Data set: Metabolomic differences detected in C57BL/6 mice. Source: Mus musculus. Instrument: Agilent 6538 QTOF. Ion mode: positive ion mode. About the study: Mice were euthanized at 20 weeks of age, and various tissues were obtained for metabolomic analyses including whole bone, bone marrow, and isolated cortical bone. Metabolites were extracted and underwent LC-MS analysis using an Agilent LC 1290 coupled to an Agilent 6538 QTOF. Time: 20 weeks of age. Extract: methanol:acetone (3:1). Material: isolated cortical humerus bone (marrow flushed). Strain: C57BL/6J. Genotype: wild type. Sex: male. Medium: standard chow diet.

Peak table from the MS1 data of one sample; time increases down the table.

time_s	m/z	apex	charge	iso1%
135	251.049	3.4e3	-	-
135	347.158	2.8e3	-	-
135	541.898	2.4e3	-	-
135	389.175	2.4e3	-	-
135	483.958	1.7e3	-	-
135	974.516	1.6e3	-	-
135	925.631	1.4e3	-	-
136	991.604	8.8e3	1	46
136	185.958	7.4e3	-	-
136	329.232	7.4e3	-	-
136	456.918	3.9e3	-	-
136	259.108	2.7e3	-	-
136	710.922	2.4e3	-	-
136	706.580	2.2e3	-	-
136	165.009	1.9e3	-	-
136	906.511	1.9e3	-	-
136	1036.599	1.8e3	-	-
136	184.094	1.7e3	-	-
136	568.935	1.5e3	-	-
136	715.910	1.5e3	-	-
136	555.199	1.5e3	-	-
138	841.536	6.8e3	1	41
138	456.926	4.3e3	-	-
138	308.163	4.1e3	-	-
138	439.936	4.1e3	-	-
138	304.954	4.0e3	-	-
138	375.122	3.3e3	-	-
138	393.164	3.3e3	-	-
138	225.029	3.1e3	-	-
138	524.911	2.9e3	-	-
138	500.952	2.7e3	-	-
138	698.928	1.6e3	-	-
138	789.882	1.5e3	-	-
139	194.073	1.1e4	1	16
139	371.943	1.1e4	-	-
139	507.802	8.4e3	-	-
139	286.971	8.2e3	-	-
139	529.294	6.8e3	-	-
139	284.179	5.4e3	-	-
139	354.958	4.9e3	-	-
139	511.830	4.2e3	2	65
139	247.108	3.3e3	-	-
139	432.260	3.3e3	2	65
139	883.585	3.0e3	-	-
139	114.065	2.8e3	-	-
139	421.232	2.4e3	-	-
139	553.308	2.1e3	-	-
139	636.926	2.1e3	-	-
139	158.149	1.9e3	-	-
139	161.132	1.9e3	-	-
139	550.244	1.8e3	-	-
139	331.204	1.5e3	-	-
139	325.940	1.4e3	-	-
141	321.148	5.4e3	-	-
141	705.573	4.6e3	-	-
141	116.988	3.8e3	-	-
141	398.985	3.5e3	-	-
141	361.104	3.4e3	-	-
141	240.963	2.9e3	-	-
141	379.188	2.9e3	-	-
141	1035.593	2.5e3	-	-
141	507.919	2.4e3	-	-
141	728.866	2.0e3	-	-
141	167.026	1.7e3	-	-
141	551.943	1.6e3	-	-
142	175.952	5.6e3	-	-
142	641.331	4.1e3	-	-
142	314.995	4.0e3	-	-
142	218.108	3.0e3	-	-
142	660.881	2.6e3	-	-
142	573.824	2.5e3	-	-
142	677.868	2.0e3	-	-
142	355.954	1.9e3	-	-
142	721.570	1.5e3	-	-
143	287.961	8.5e3	-	-
143	170.078	6.7e3	-	-
143	285.947	4.6e3	-	-
143	641.323	4.5e3	-	-
143	328.910	4.2e3	-	-
143	510.336	3.6e3	-	-
143	508.295	3.6e3	-	-
143	644.886	2.9e3	-	-
143	609.888	2.6e3	-	-
143	592.899	2.5e3	-	-
145	260.925	8.4e3	-	-
145	549.861	4.5e3	-	-
145	413.891	4.2e3	-	-
145	567.294	4.2e3	1	35
145	481.879	3.8e3	-	-
145	566.855	3.3e3	-	-
145	576.902	3.0e3	-	-
145	440.929	2.7e3	-	-
145	593.890	2.5e3	-	-
145	933.823	2.5e3	-	-
145	525.907	2.5e3	-	-
145	813.842	1.7e3	-	-
146	120.097	1.3e4	-	-
146	464.885	5.7e3	-	-
146	396.904	4.7e3	-	-
146	617.850	4.4e3	-	-
